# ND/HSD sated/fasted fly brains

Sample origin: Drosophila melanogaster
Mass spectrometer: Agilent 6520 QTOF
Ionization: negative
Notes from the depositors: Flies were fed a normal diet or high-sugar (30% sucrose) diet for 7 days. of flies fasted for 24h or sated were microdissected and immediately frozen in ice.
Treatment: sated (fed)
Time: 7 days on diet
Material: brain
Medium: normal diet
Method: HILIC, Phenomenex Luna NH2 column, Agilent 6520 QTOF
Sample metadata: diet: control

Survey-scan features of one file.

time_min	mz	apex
14.50	204.964	6.6e2
14.51	233.045	7.7e2
14.51	115.076	7.6e2
14.51	246.896	7.4e2
14.53	174.954	2.0e3
14.55	177.983	7.8e2
14.56	156.987	1.2e3
14.56	217.002	1.1e3
14.58	220.887	1.1e3
14.58	176.045	1.1e3
14.60	283.266	1.0e3
14.60	214.925	9.4e2
14.60	208.934	8.4e2
14.60	192.958	7.2e2
14.61	231.062	6.5e2
14.65	174.107	7.2e2
14.65	196.901	6.7e2
14.66	217.003	9.3e2
14.68	233.924	1.1e3
14.70	247.044	1.0e3
14.71	195.075	1.6e3
14.76	270.929	9.1e2
14.78	212.913	6.8e2
14.80	192.954	8.1e2
14.81	140.937	7.3e2
14.83	150.941	6.7e2
14.85	156.986	1.1e3
14.86	227.200	7.1e2
14.88	195.084	1.3e3
14.88	233.925	1.2e3
14.90	198.962	8.7e2
14.91	336.901	1.0e3
14.93	211.062	7.0e2
14.96	134.972	1.1e3
14.98	174.955	1.9e3
14.98	171.138	9.0e2
14.98	370.866	7.6e2
14.98	364.888	6.7e2
14.98	192.958	6.6e2
14.98	178.061	6.5e2
